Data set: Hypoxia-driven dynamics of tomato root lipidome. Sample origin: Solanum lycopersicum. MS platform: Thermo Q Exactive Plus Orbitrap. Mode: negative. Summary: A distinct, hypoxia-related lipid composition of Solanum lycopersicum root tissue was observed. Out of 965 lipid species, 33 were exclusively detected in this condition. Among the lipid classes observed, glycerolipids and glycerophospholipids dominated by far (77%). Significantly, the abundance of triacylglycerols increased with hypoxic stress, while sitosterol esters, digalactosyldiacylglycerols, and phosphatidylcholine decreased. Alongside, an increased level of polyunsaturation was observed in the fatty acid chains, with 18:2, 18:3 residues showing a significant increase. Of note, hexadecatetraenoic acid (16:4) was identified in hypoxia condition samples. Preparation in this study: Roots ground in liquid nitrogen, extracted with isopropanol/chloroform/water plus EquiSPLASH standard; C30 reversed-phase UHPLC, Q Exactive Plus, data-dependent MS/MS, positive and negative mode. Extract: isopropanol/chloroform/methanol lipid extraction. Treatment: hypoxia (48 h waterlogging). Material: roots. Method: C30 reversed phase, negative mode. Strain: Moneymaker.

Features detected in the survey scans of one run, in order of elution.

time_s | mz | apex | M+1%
1181 | 116.9196 | 3.2e5 | -
1181 | 113.0231 | 2.1e5 | -
1181 | 112.9802 | 2.0e5 | -
1182 | 112.9442 | 1.2e5 | -
1183 | 113.0238 | 1.2e5 | -
1184 | 889.6640 | 5.6e4 | -
1184 | 158.9897 | 1.2e5 | -
1185 | 248.9602 | 2.5e5 | -
1185 | 180.9723 | 7.7e4 | -
1188 | 112.9803 | 2.0e5 | -
1188 | 149.9357 | 3.3e5 | -
1188 | 527.4469 | 1.8e5 | 53
1188 | 146.9222 | 9.3e4 | -
1188 | 127.0387 | 6.1e4 | -
1189 | 113.0229 | 2.4e5 | -
1189 | 666.6043 | 9.9e4 | 39
1189 | 197.9624 | 6.4e4 | -
1192 | 113.9248 | 3.0e5 | -
1192 | 872.6834 | 2.9e5 | 47
1192 | 867.6357 | 1.3e5 | 54
1195 | 146.9206 | 1.3e5 | 8
1195 | 134.9205 | 7.2e4 | -
1195 | 100.9245 | 1.7e5 | 10
1196 | 114.9327 | 2.4e5 | -
1196 | 145.9256 | 7.8e4 | -
1196 | 798.6018 | 6.8e4 | 57
1197 | 258.9007 | 3.1e5 | -
1197 | 118.9351 | 7.2e4 | -
1197 | 156.9800 | 4.9e5 | -
1197 | 118.9228 | 2.6e5 | -
1198 | 113.9248 | 3.7e5 | -
1198 | 902.6941 | 3.4e5 | 56
1198 | 117.9177 | 2.5e5 | -
1198 | 213.9101 | 1.7e5 | 14
1198 | 130.9277 | 1.3e5 | -
1198 | 210.9158 | 8.5e4 | -
1198 | 146.9265 | 8.5e4 | -
1198 | 970.6808 | 6.4e4 | 55
1198 | 134.9205 | 7.7e4 | -
1198 | 637.5888 | 5.7e4 | 47
1200 | 679.5676 | 7.2e4 | 52
1200 | 696.6149 | 2.3e5 | 47
1200 | 764.6023 | 2.1e5 | 57
1200 | 100.9245 | 1.6e5 | -
1201 | 160.8916 | 6.8e4 | -
1203 | 127.0387 | 5.8e4 | -
1203 | 824.6180 | 5.6e4 | 51
1203 | 294.9502 | 5.5e4 | -
1204 | 113.0230 | 2.3e5 | -
1204 | 336.8556 | 7.5e4 | -
1205 | 333.8559 | 6.4e4 | -
1206 | 136.8904 | 1.0e5 | -
1207 | 149.9357 | 3.3e5 | -
1207 | 112.9459 | 1.8e5 | -
1207 | 221.8783 | 1.4e5 | -
1207 | 236.9299 | 6.2e4 | -
1207 | 330.8569 | 6.0e4 | -
1207 | 133.9223 | 3.2e5 | -
1207 | 112.9804 | 1.8e5 | -
1207 | 130.9277 | 1.4e5 | -
1207 | 334.8546 | 5.7e4 | -
1207 | 101.9227 | 5.5e4 | -
1208 | 113.9248 | 3.7e5 | -
1208 | 134.8934 | 3.5e5 | -
1208 | 142.9278 | 3.1e5 | -
1208 | 160.9728 | 2.9e5 | -
1208 | 114.9327 | 2.3e5 | -
1208 | 160.9173 | 2.2e5 | -
1208 | 101.9323 | 2.1e5 | 8
1208 | 200.8582 | 1.3e5 | -
1208 | 259.9006 | 8.1e4 | -
1209 | 100.9245 | 1.9e5 | -
1209 | 134.9205 | 7.2e4 | -
1209 | 112.9808 | 1.4e5 | -
1210 | 158.9092 | 5.8e4 | -
1210 | 158.9690 | 5.8e4 | -
1210 | 821.6304 | 1.4e5 | 57
1210 | 671.4880 | 1.1e5 | -
1211 | 112.9800 | 1.7e5 | -
1211 | 984.6448 | 1.1e5 | 63
1211 | 158.9679 | 5.8e4 | -
1211 | 113.0233 | 2.0e5 | -
1211 | 938.6552 | 1.3e5 | 54
1211 | 974.7221 | 6.0e4 | -
1211 | 158.9813 | 5.6e4 | -
1214 | 112.9448 | 1.5e5 | -
1215 | 127.0387 | 6.8e4 | -
1215 | 752.6022 | 1.1e5 | -
1216 | 684.6148 | 3.1e5 | 44
1216 | 879.6359 | 6.4e4 | -
1218 | 146.9224 | 1.0e5 | -
1218 | 112.9463 | 9.4e4 | -
1220 | 158.9897 | 7.8e4 | -
1220 | 127.0387 | 6.8e4 | -
1220 | 947.5316 | 5.5e4 | 67
1222 | 113.9248 | 2.0e5 | -
1224 | 112.9460 | 1.5e5 | -
1224 | 113.0241 | 1.1e5 | -
1225 | 113.9248 | 3.0e5 | -
1225 | 158.9897 | 1.1e5 | -
